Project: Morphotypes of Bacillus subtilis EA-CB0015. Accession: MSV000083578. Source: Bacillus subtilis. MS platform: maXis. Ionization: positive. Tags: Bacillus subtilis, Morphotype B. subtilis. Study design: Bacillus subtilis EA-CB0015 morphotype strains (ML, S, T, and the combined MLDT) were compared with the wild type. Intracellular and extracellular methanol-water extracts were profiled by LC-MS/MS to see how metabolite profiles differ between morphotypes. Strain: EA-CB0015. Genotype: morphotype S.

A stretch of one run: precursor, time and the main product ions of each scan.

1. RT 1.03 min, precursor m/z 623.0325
dominant (> 30 %)	477.9876 540.0057 558.0156 623.0318
intermediate (5–30 %)	287.9481 289.9440 331.9515 351.9602 393.9692 413.9772 415.9729 455.9864 475.9914 541.0083

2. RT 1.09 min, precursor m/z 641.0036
dominant (> 30 %)	602.0237
intermediate (5–30 %)	183.1513 354.9254 383.1258 437.9858 465.8337 476.9380 479.0226 479.9755 518.0043 582.0246 603.0240 604.0076 637.8587

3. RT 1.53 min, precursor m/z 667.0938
dominant (> 30 %)	622.0308
intermediate (5–30 %)	539.9974 602.0242 623.0380
minor (≤ 5 %)	228.9718 249.9801 411.6651 448.0336 624.0616

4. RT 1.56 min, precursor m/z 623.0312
dominant (> 30 %)	477.9891 540.0052 558.0156 623.0318
intermediate (5–30 %)	289.9418 331.9524 351.9596 393.9695 413.9751 415.9721 455.9866 457.9821 475.9921 541.0095

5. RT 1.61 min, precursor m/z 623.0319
dominant (> 30 %)	477.9875 540.0053 558.0166 623.0316
intermediate (5–30 %)	289.9431 331.9523 351.9577 393.9689 413.9748 415.9723 455.9874 457.9821 475.9921 541.0084

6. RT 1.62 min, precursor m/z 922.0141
dominant (> 30 %)	922.0103
minor (≤ 5 %)	260.9871 422.0478 643.9957 677.9695 702.5037 789.9922 905.2934

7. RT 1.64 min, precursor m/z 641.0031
dominant (> 30 %)	602.0222
intermediate (5–30 %)	168.0034 329.9510 350.9518 372.0609 415.8790 492.9297 518.0083 533.8967 540.0059 541.9846 582.0240 603.0285 640.9992

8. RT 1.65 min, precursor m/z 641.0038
dominant (> 30 %)	602.0204
intermediate (5–30 %)	290.0075 454.8660 456.8489 582.0184 603.0059 640.9991
minor (≤ 5 %)	538.0218 540.0104 601.9443 604.0385 637.9869

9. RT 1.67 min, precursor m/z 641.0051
dominant (> 30 %)	602.0270
intermediate (5–30 %)	182.9998 186.9599 540.0104 571.0472 582.0215 601.9136 603.0286 622.0263 641.0045
minor (≤ 5 %)	481.8527 627.9565

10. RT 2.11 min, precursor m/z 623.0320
dominant (> 30 %)	477.9879 540.0051 558.0162 623.0319
intermediate (5–30 %)	289.9418 331.9535 351.9579 393.9692 413.9759 415.9713 455.9867 457.9834 475.9927 541.0084

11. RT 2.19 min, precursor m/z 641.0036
dominant (> 30 %)	602.0235
intermediate (5–30 %)	455.9902 518.0005 540.0051 603.0214 637.9771 641.0076
minor (≤ 5 %)	174.8811 225.0275 385.9401 582.0035 611.6523 622.3030 630.9994

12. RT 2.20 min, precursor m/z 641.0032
dominant (> 30 %)	602.0213
intermediate (5–30 %)	266.1051 302.1110 363.0342 460.7712 518.0112 540.0059 581.9684 582.0272 603.0257 637.9814 641.0118
minor (≤ 5 %)	393.9858 601.9529

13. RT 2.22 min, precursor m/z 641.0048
dominant (> 30 %)	602.0190
intermediate (5–30 %)	374.9633 464.8898 517.9907 519.0121 538.0089 540.0161 582.0082 583.0393 601.9566 603.0128 610.2578 622.0170 641.0051

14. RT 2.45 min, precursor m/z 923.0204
dominant (> 30 %)	301.0728 923.0198
intermediate (5–30 %)	302.0803 303.0674 789.9932
minor (≤ 5 %)	226.0286 350.9933 540.1934 555.1983 622.0402 644.0151 677.9810 685.3217 919.4714

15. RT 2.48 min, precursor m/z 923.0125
dominant (> 30 %)	301.0727
intermediate (5–30 %)	226.0315 302.0729 303.0668 923.0089
minor (≤ 5 %)	192.9477 243.0204 279.0950 543.1251 557.5261 698.9937

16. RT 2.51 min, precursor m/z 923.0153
dominant (> 30 %)	301.0721
intermediate (5–30 %)	302.0747 303.0677 923.0185
minor (≤ 5 %)	226.0250 644.0184 780.3536

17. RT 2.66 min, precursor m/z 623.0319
dominant (> 30 %)	477.9884 540.0051 558.0156 623.0310
intermediate (5–30 %)	289.9422 331.9532 351.9583 393.9680 413.9766 415.9705 455.9853 457.9799 475.9906 541.0092

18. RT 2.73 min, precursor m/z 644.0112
dominant (> 30 %)	602.0225
intermediate (5–30 %)	97.0824 186.0318 320.9855 413.9775 518.0122 520.0022 521.9952 542.0018 582.0164 603.0178 604.0430 622.0199 644.0121

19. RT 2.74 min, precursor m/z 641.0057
dominant (> 30 %)	602.0255
intermediate (5–30 %)	139.0804 155.0736 290.9758 323.2365 455.9953 520.9751 527.2468 529.9507 540.0188 582.0200 603.0310 604.0284
minor (≤ 5 %)	517.9975

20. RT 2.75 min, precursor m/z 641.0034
dominant (> 30 %)	602.0239
intermediate (5–30 %)	187.1158 245.0699 332.9619 582.0129 601.9048 601.9609 603.0250 641.0041
minor (≤ 5 %)	195.1198 359.9955 508.0985 540.0106 602.9377

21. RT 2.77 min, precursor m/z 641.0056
dominant (> 30 %)	602.0246
intermediate (5–30 %)	98.0407 103.9885 227.9659 245.0673 288.1078 332.9417 392.9850 455.9803 518.0039 541.0220 582.0081 603.0235 604.0144

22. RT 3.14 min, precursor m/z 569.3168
dominant (> 30 %)	569.3141
intermediate (5–30 %)	175.0802 184.9310 202.1142 211.0641 242.8982 431.1874 510.2699
minor (≤ 5 %)	152.0667 169.1026 182.9261 186.0967 231.1537 301.9553

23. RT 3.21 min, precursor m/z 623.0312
dominant (> 30 %)	477.9873 540.0048 558.0153 623.0316
intermediate (5–30 %)	289.9404 331.9536 351.9599 393.9704 413.9765 415.9717 455.9847 457.9809 475.9922 541.0081

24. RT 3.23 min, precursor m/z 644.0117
dominant (> 30 %)	602.0202 644.0128
intermediate (5–30 %)	177.0745 205.0966 211.9669 237.1161 373.9702 392.8743 405.2802 456.8660 539.9856 541.9846 603.0296 639.9886

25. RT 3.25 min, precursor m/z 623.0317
dominant (> 30 %)	477.9866 540.0054 558.0145 623.0309
intermediate (5–30 %)	289.9406 331.9520 351.9580 393.9678 413.9751 415.9698 455.9852 457.9813 475.9926 541.0082

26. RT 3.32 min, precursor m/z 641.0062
dominant (> 30 %)	602.0264
intermediate (5–30 %)	159.0641 198.1394 206.9759 292.0249 464.6640 476.8025 481.0100 496.9666 547.9003 562.0078 582.0300 603.0367 630.9973

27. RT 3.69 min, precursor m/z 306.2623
dominant (> 30 %)	200.2001 244.2254 306.2624
intermediate (5–30 %)	132.1053 146.1204 156.1750 182.1926 201.2030 245.2268
minor (≤ 5 %)	132.0792 157.1845 244.1740 246.2320 247.0366

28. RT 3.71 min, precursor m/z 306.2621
dominant (> 30 %)	200.1991 244.2261 306.2624
intermediate (5–30 %)	102.0949 132.1029 146.1187 201.2029 244.1936 245.2288 246.2290
minor (≤ 5 %)	133.1059 156.1771 171.1611 247.0990

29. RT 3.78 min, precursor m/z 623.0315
dominant (> 30 %)	477.9879 540.0051 558.0152 623.0322
intermediate (5–30 %)	289.9431 331.9519 351.9583 393.9697 413.9743 415.9707 455.9857 457.9826 475.9930 541.0088

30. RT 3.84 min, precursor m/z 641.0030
dominant (> 30 %)	602.0224
intermediate (5–30 %)	214.9309 310.9962 376.0032 383.4495 427.0969 455.9845 540.0220 581.3835 582.0037 603.0186 641.0063

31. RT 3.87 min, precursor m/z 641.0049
dominant (> 30 %)	602.0194
intermediate (5–30 %)	455.0561 455.9916 517.9908 530.9044 538.0009 562.0054 601.9474 603.0413 623.0239 641.0099
minor (≤ 5 %)	199.1720 237.1635 542.6542

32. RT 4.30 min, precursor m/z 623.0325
dominant (> 30 %)	477.9875 540.0054 558.0157 623.0320
intermediate (5–30 %)	289.9435 331.9522 351.9609 393.9685 413.9737 415.9719 455.9867 457.9823 475.9921 541.0087

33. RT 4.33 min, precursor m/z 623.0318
dominant (> 30 %)	477.9894 540.0051 558.0164 623.0328
intermediate (5–30 %)	289.9430 331.9524 351.9586 393.9680 413.9734 415.9720 455.9865 457.9828 475.9921 541.0088

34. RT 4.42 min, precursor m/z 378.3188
dominant (> 30 %)	272.2578 316.2799 378.3189
intermediate (5–30 %)	132.1043 146.1212 176.1320 184.2097 190.1455 272.2198 313.2038 317.2858 331.2131
minor (≤ 5 %)	114.0932 306.0389

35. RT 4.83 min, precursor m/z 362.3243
dominant (> 30 %)	132.1023 362.3237
intermediate (5–30 %)	176.1284 194.1391 256.2618 274.2741 318.2985
minor (≤ 5 %)	114.0956 130.0887 195.1357 242.2460 275.2788 300.2929 319.3019

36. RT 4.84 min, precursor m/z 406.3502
dominant (> 30 %)	176.1268 238.1637 406.3496
intermediate (5–30 %)	132.1054 176.0792 177.1326 210.9151 220.1584 246.9855 256.2648 300.2890 359.2446 362.3286
minor (≤ 5 %)	258.2599

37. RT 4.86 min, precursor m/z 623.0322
dominant (> 30 %)	477.9884 540.0054 558.0157 623.0312
intermediate (5–30 %)	289.9415 331.9543 351.9574 353.9570 393.9678 413.9751 415.9704 455.9865 475.9944 541.0065

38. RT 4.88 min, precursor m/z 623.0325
dominant (> 30 %)	477.9887 540.0054 558.0171 623.0317
intermediate (5–30 %)	289.9402 331.9528 351.9579 393.9701 413.9752 415.9701 455.9860 457.9802 475.9922 541.0092

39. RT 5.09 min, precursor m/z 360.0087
dominant (> 30 %)	256.2614 300.2868
intermediate (5–30 %)	106.0510 123.1173 136.9991 146.1177 163.0384 197.0755 212.2374 221.1050 225.2172 256.9532 261.0989 300.2266

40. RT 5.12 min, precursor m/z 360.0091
dominant (> 30 %)	212.2393 256.2607 300.2879
intermediate (5–30 %)	95.0895 102.0977 106.0532 121.1061 207.2058 239.9583 257.2618 262.9785 271.2235 272.2232 344.3111

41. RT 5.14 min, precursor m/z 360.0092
dominant (> 30 %)	256.2588 300.2890
intermediate (5–30 %)	123.1207 200.0363 211.1423 257.2248 275.1059 309.0860 314.9497 315.0713 323.9541 335.0334 337.1972 340.2312

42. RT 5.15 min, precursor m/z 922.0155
dominant (> 30 %)	922.0140
intermediate (5–30 %)	155.0761
minor (≤ 5 %)	279.1056 296.2528 344.9737 389.1392 461.1151 789.9778 790.0292 864.9383

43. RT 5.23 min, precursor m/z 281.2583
dominant (> 30 %)	281.2578
intermediate (5–30 %)	113.0729 141.0755 209.1226 262.0801
minor (≤ 5 %)	98.9941 119.0889 131.0773 167.1220 178.0003 179.0246 179.0696 237.2319 279.0901

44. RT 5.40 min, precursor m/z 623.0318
dominant (> 30 %)	477.9893 540.0054 558.0164 623.0321
intermediate (5–30 %)	289.9443 331.9509 351.9575 393.9696 413.9754 415.9701 455.9854 457.9812 475.9914 541.0079

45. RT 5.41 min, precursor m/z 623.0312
dominant (> 30 %)	477.9873 540.0058 558.0167 623.0319
intermediate (5–30 %)	289.9431 331.9515 351.9591 393.9688 413.9768 415.9701 455.9865 457.9818 475.9926 541.0091

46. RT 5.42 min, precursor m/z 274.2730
dominant (> 30 %)	274.2718
intermediate (5–30 %)	106.0933 119.0902 131.0048 131.0665 161.1319 178.0124 186.1369 212.2468 230.2514 254.2366 256.2623
minor (≤ 5 %)	229.2233

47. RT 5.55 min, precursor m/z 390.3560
dominant (> 30 %)	284.2927 328.3196 390.3546
intermediate (5–30 %)	146.1167 285.2971 329.3244 372.3458
minor (≤ 5 %)	102.0962 176.1264 240.2700 266.2814 286.3020

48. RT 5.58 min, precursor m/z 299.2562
dominant (> 30 %)	95.0890 106.0926 109.1034 149.1342 153.0046 215.1043 216.0929 238.9253 240.2682 246.9802 249.0225 264.9502 274.9864 284.2931

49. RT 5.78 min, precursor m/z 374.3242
dominant (> 30 %)	255.2318
intermediate (5–30 %)	138.9717 139.0353 145.0483 171.0106 190.9599 232.0703 247.9448 255.1876 256.2351 302.1829 312.1197 331.2075 338.9585

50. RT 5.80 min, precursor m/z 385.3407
dominant (> 30 %)	129.1049 130.0882 147.1109
intermediate (5–30 %)	131.0973 148.1153 295.1419 305.0514 385.3398
minor (≤ 5 %)	117.9996 163.1178 228.9774 230.0056

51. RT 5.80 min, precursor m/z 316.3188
dominant (> 30 %)	316.3172
intermediate (5–30 %)	256.2633 298.3035
minor (≤ 5 %)	138.0499 140.1527 143.9928 166.0044 225.0369 226.0355 298.2678 299.3093 306.0039

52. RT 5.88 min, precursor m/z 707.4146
dominant (> 30 %)	537.4868 538.4916
intermediate (5–30 %)	95.0878 115.0850 198.1191 221.2298 226.1126 231.0605 285.2422 299.1683 313.2717 551.5109 552.5211 644.0095

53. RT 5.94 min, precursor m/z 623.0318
dominant (> 30 %)	477.9876 540.0057 558.0173 623.0324
intermediate (5–30 %)	289.9431 331.9531 351.9559 393.9698 413.9760 415.9704 455.9874 457.9827 475.9940 541.0086

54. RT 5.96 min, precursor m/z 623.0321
dominant (> 30 %)	477.9880 540.0057 558.0171 623.0319
intermediate (5–30 %)	289.9419 331.9534 351.9589 393.9699 413.9743 415.9720 455.9857 457.9855 475.9922 541.0065

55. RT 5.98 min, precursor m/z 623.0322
dominant (> 30 %)	477.9874 540.0054 558.0151 623.0324
intermediate (5–30 %)	289.9420 331.9520 351.9604 393.9702 413.9766 415.9698 455.9864 457.9806 475.9911 541.0067

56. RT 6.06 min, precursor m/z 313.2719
dominant (> 30 %)	174.1926 188.9283 202.2139 313.2714
intermediate (5–30 %)	101.0633 141.0927 151.9706 189.0302 190.9189 215.0385 244.9474 245.9516 260.9354 296.3341

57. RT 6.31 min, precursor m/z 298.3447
dominant (> 30 %)	298.3442
intermediate (5–30 %)	158.1897 186.2194
minor (≤ 5 %)	129.0686 135.0765 151.0724 156.1617 176.9671 183.1468 186.1949 187.2267 222.0239 262.9629

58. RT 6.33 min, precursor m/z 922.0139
dominant (> 30 %)	922.0176
intermediate (5–30 %)	340.8893 439.2279 577.4742 677.9674
minor (≤ 5 %)	277.0661 306.8814 310.9381 334.0348 477.1964 581.3604 753.1929 790.8755 823.3555

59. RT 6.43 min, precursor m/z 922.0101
dominant (> 30 %)	922.0156
intermediate (5–30 %)	301.1423 302.1391
minor (≤ 5 %)	97.9917 140.0732 198.9722 362.8788 499.1376 705.9914 776.9973

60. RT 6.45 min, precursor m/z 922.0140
dominant (> 30 %)	922.0168
intermediate (5–30 %)	99.9940 301.1445 789.9669
minor (≤ 5 %)	111.1213 137.1030 222.8864 230.8440 271.1070 499.3598 790.0327 829.4170

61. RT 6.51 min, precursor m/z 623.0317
dominant (> 30 %)	477.9887 540.0043 558.0149 623.0325
intermediate (5–30 %)	287.9444 289.9432 331.9505 351.9576 393.9700 413.9756 415.9712 455.9847 475.9944 541.0071

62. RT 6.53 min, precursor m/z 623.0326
dominant (> 30 %)	477.9880 540.0053 558.0170 623.0313
intermediate (5–30 %)	289.9407 331.9509 351.9593 393.9699 413.9760 415.9705 455.9858 457.9785 475.9908 541.0073

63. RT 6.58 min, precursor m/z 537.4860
dominant (> 30 %)	195.0042 341.2991
intermediate (5–30 %)	95.0891 96.0938 109.1044 110.1089 137.1321 239.2324 252.9764 311.3060 326.2338 342.3082 370.2307 537.4835

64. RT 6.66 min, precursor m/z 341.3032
dominant (> 30 %)	341.3015
intermediate (5–30 %)	95.0885 103.0795 106.0554 109.1061 110.1142 121.1041 156.1742 174.1876 175.1917 187.1699 228.9779 230.2460 324.3575

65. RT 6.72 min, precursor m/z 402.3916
dominant (> 30 %)	340.3549 402.3917
intermediate (5–30 %)	102.0956 341.3573 384.3796
minor (≤ 5 %)	150.1137 342.3594

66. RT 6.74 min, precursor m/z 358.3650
dominant (> 30 %)	358.3652
intermediate (5–30 %)	106.0904 340.3536
minor (≤ 5 %)	102.0581 102.0947 103.0538 120.0652 121.0728 209.0938 296.3250 314.3411 340.2806 341.3541 356.3422

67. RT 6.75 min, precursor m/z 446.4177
dominant (> 30 %)	384.3822 446.4194
intermediate (5–30 %)	132.1039 146.1209 340.3546 384.3203 385.3822
minor (≤ 5 %)	144.1037 147.1211 194.1409 296.3335 297.3380 322.3477 386.3884

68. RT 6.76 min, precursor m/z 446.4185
dominant (> 30 %)	384.3805 446.4185
intermediate (5–30 %)	132.1024 296.3316 340.3531 385.3870 386.3829
minor (≤ 5 %)	119.0884 133.1062 165.9352 250.1162 341.3676 403.2645 403.4056

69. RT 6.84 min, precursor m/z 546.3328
dominant (> 30 %)	319.1091 375.1695
intermediate (5–30 %)	263.0450 320.1100 376.1734 431.2295 432.2373 487.2939
minor (≤ 5 %)	377.1805 393.1802 509.2773

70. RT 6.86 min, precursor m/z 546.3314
dominant (> 30 %)	319.1068 375.1708
intermediate (5–30 %)	263.0488 320.1139 376.1722 431.2333 487.2939 509.2709
minor (≤ 5 %)	100.0822 221.1615 244.2277 377.1564 393.1628 432.2348

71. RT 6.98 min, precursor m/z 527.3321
dominant (> 30 %)	355.3185
intermediate (5–30 %)	97.1046 98.9875 109.1034 123.1170 133.0780 133.1086 155.0118 173.0273 356.3202 357.3220 525.2752
minor (≤ 5 %)	101.0617 229.0456

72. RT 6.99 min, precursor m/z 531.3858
dominant (> 30 %)	219.1732 256.2621 531.3856
minor (≤ 5 %)	133.1026 149.0976 153.0902 171.1023 189.1073 220.1765 257.2665 259.1700 274.2737 305.2096 356.3312

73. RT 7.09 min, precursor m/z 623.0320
dominant (> 30 %)	477.9877 540.0052 558.0156 623.0311
intermediate (5–30 %)	289.9425 331.9514 351.9586 393.9690 413.9747 415.9715 455.9856 457.9813 475.9929 541.0095

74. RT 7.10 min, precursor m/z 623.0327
dominant (> 30 %)	477.9879 540.0045 558.0149 623.0306
intermediate (5–30 %)	289.9432 331.9493 351.9555 393.9694 413.9721 415.9689 455.9843 457.9803 475.9937 541.0054

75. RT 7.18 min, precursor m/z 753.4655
dominant (> 30 %)	198.9737 753.4655
intermediate (5–30 %)	216.9841 327.2923 507.2764 537.4831
minor (≤ 5 %)	165.0899 315.2353 383.3114 489.2545 497.2221 511.2392 565.5255 579.5323

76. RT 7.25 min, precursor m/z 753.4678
dominant (> 30 %)	198.9740 753.4650
intermediate (5–30 %)	199.9769 216.9856 267.2714 301.2066 423.1883 475.2516
minor (≤ 5 %)	112.1166 123.0349 176.9920 341.2617 511.2321 579.5214

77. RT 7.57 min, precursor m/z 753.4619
dominant (> 30 %)	198.9758
intermediate (5–30 %)	109.1032 110.1071 195.0069 216.9843 239.0171 282.9900 287.1922 475.2313 497.2292 537.4908 538.4655 565.5090 579.5187

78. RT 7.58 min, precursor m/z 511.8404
dominant (> 30 %)	199.1816 201.1238 209.1880 227.1744 229.1191 283.2612 328.1836 338.2277
intermediate (5–30 %)	102.0593 185.1655 245.1851 256.2630 342.2007 441.2688

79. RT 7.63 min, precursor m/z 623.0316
dominant (> 30 %)	477.9874 540.0063 623.0325
intermediate (5–30 %)	289.9417 331.9537 351.9589 353.9551 393.9695 413.9765 415.9718 455.9859 475.9916 541.0077 558.0187

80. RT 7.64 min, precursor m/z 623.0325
dominant (> 30 %)	477.9881 540.0051 558.0152 623.0329
intermediate (5–30 %)	289.9388 331.9533 351.9572 393.9697 413.9747 415.9711 455.9851 457.9800 475.9912 541.0056

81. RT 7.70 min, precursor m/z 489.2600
dominant (> 30 %)	489.2593
intermediate (5–30 %)	133.1005 166.9920 177.0967 280.2549 295.1978 341.1710 381.4425 447.1905 474.4493
minor (≤ 5 %)	313.1914

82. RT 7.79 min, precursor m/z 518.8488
dominant (> 30 %)	199.1813 201.1221 227.1743 229.1173 328.1836 370.2528
intermediate (5–30 %)	102.0600 215.1003 223.2035 228.1772 245.1857 324.2527 342.1966 352.2471

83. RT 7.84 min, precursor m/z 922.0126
dominant (> 30 %)	922.0159
intermediate (5–30 %)	111.1183 155.0135 194.9977 233.0324 267.2612 302.9654 341.3023 507.2667 537.4839 538.4886 559.5211 587.2599 589.2319

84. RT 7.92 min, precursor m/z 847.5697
dominant (> 30 %)	381.2949 489.2602
intermediate (5–30 %)	382.2979 490.2632
minor (≤ 5 %)	383.3078 491.2789 507.2640 537.4841

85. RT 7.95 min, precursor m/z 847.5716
dominant (> 30 %)	381.2982 489.2590 490.2680
intermediate (5–30 %)	235.1356 283.2635 382.2896
minor (≤ 5 %)	253.1052 349.2008 529.3583 537.4939 538.1987 580.4464 693.4161 845.6062

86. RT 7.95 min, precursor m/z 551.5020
dominant (> 30 %)	549.3157
intermediate (5–30 %)	123.1237 151.1525 168.1069 191.1016 226.2173 252.0887 256.2553 284.2974 312.1207 325.1729 363.1660 401.2268 551.4995

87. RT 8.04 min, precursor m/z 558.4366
dominant (> 30 %)	256.2621
intermediate (5–30 %)	257.2654 558.4366

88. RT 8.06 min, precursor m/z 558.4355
dominant (> 30 %)	256.2622 558.4348
intermediate (5–30 %)	257.2653
minor (≤ 5 %)	102.0950

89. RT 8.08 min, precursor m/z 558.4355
dominant (> 30 %)	256.2617
intermediate (5–30 %)	257.2653 558.4350
minor (≤ 5 %)	102.0952

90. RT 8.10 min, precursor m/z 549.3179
dominant (> 30 %)	549.3167
intermediate (5–30 %)	315.1632 401.2241
minor (≤ 5 %)	95.0882 123.0803 197.0390 232.0561 236.1328 339.1320 358.1968 359.2272 401.1963 407.2023 546.5052

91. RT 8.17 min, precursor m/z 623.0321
dominant (> 30 %)	477.9885 540.0064 558.0159 623.0328
intermediate (5–30 %)	289.9421 331.9527 351.9584 353.9558 393.9713 413.9743 415.9702 455.9863 475.9930 541.0073
